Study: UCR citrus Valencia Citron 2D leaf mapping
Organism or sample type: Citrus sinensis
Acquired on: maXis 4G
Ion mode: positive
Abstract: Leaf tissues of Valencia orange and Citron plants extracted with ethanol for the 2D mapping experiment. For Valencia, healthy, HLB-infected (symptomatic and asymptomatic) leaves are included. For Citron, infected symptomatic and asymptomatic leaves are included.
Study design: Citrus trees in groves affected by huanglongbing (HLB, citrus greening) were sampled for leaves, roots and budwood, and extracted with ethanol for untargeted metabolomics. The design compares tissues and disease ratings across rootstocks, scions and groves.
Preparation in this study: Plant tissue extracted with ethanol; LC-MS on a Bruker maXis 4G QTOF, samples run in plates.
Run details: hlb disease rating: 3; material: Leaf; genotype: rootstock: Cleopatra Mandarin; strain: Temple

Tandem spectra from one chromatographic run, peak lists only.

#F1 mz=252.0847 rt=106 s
91.054 45
97.025 10
98.957 9
121.028 9
121.058 12
134.042 100
141.047 11
145.045 11
151.094 17
160.980 12
170.035 8
172.060 15
177.046 17
178.994 11
186.104 10
187.109 10
202.934 11
205.991 11
207.015 9
207.168 11
209.045 11
216.139 9
216.862 8
216.937 10
218.068 13
225.066 9
228.032 15
230.091 23
232.048 43
234.081 18
234.903 8
235.079 28
237.010 12
240.068 10
242.064 11
252.082 65

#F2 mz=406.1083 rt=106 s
84.041 19
94.021 16
127.036 21
133.943 17
149.024 15
161.059 16
174.032 22
175.034 57
176.065 17
177.034 46
180.043 20
185.035 15
185.093 16
186.104 61
187.033 15
189.136 16
197.047 16
207.064 20
214.009 16
224.093 17
225.076 16
229.107 17
230.097 97
231.053 33
233.024 20
243.043 19
244.057 30
245.073 33
247.116 22
259.113 18
262.062 21
267.043 27
351.102 21
367.111 17
388.179 17
406.108 100

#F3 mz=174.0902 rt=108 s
87.097 3
103.049 3
104.010 4
113.962 3
119.084 7
125.006 4
129.087 3
130.066 4
131.050 4
132.008 4
150.008 15
150.904 3
152.020 4
155.105 8
156.044 4
158.001 4
158.062 8
159.064 3
174.088 100

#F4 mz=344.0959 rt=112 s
107.052 2
116.048 5
122.030 2
134.059 100
135.061 11
139.111 2
161.113 2
163.072 3
177.003 2
191.113 2
205.143 2
215.081 3
224.137 2
227.174 2
228.073 2
250.097 2
292.050 3
322.055 2
326.085 5
326.147 2
344.095 26

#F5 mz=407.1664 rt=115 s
125.081 14
134.055 24
142.080 19
149.062 17
161.133 18
167.021 18
171.066 15
174.058 68
178.065 17
186.050 34
187.037 15
194.036 14
200.072 22
200.151 17
211.070 16
228.097 96
229.102 19
237.115 14
246.072 14
246.113 79
247.001 14
249.100 15
264.065 18
277.094 19
287.103 23
302.043 16
305.095 17
321.093 17
343.140 15
356.042 14
364.233 19
365.243 19
384.072 26
400.460 15
405.064 16
407.172 100

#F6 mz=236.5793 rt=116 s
119.047 13
125.015 17
126.025 18
128.017 17
131.083 28
144.956 15
149.023 17
154.062 18
161.087 16
167.064 13
168.024 16
171.839 15
173.129 15
175.044 13
177.051 100
179.036 13
179.102 17
183.035 20
184.034 15
184.128 15
185.050 18
185.096 36
186.102 30
187.034 33
191.167 15
193.158 14
195.068 29
198.053 15
198.075 21
201.051 13
217.163 16
219.064 48
219.100 32
225.259 15
229.046 18
234.934 13

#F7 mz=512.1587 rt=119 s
173.060 4
175.036 8
176.043 3
187.038 5
189.050 2
201.054 4
208.059 4
229.084 100
230.090 11
259.091 2
391.137 25
392.135 4
509.184 5
509.225 2
512.160 7

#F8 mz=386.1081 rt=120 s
86.095 12
117.067 12
120.044 100
135.083 15
138.052 48
138.094 13
148.075 12
159.077 14
176.106 14
180.065 16
184.048 14
186.052 15
190.022 13
191.109 21
203.062 12
207.067 40
212.151 13
220.065 18
223.097 14
228.050 17
228.125 12
229.062 35
229.150 19
252.084 24
253.106 12
263.087 19
268.057 17
282.095 33
296.091 14
321.125 15
326.029 23
349.131 17
350.079 27
350.109 16
369.113 22
384.164 12

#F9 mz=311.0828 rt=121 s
85.024 8
97.026 7
98.975 5
100.969 3
110.973 4
131.001 5
134.034 4
147.116 3
149.010 4
151.044 8
161.006 5
164.044 3
178.024 11
179.821 3
185.007 4
193.047 100
193.171 4
201.007 3
203.021 8
215.036 4
219.016 9
237.027 12
248.261 3
270.058 11
279.059 7
282.070 7
285.015 4
288.028 5
288.067 68
291.041 12
292.084 5
297.085 5
300.076 9
301.082 4
305.053 9
309.129 3

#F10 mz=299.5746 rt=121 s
109.024 8
153.089 9
182.992 8
191.050 10
193.046 100
194.054 14
202.085 9
207.075 9
211.069 9
213.056 8
213.080 8
218.993 12
219.021 10
222.083 45
232.933 9
234.989 15
237.027 15
246.112 8
249.027 8
250.948 8
252.052 9
255.283 12
263.002 11
278.070 10
278.921 10
279.062 15
279.100 27
283.796 10
287.111 9
288.072 49
288.104 96
289.109 18
291.012 8
291.041 9
297.074 15
298.033 14

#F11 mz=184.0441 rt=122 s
113.961 4
115.978 12
130.005 8
130.039 10
134.045 8
136.959 5
138.960 8
158.026 5
159.969 100
161.080 8
177.977 20

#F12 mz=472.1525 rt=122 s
112.987 11
158.993 14
159.129 12
182.072 15
185.097 11
193.045 11
215.071 15
222.073 100
223.054 10
223.086 13
225.144 10
241.076 12
243.016 14
243.093 16
249.042 13
288.079 13
305.085 16
308.085 19
337.054 34
353.082 12
367.108 22
369.085 23
370.093 10
383.099 42
383.885 10
384.144 19
385.149 12
399.175 10
407.180 13
411.099 27
425.074 31
428.164 29
429.205 14
432.237 14
443.097 15
470.171 25
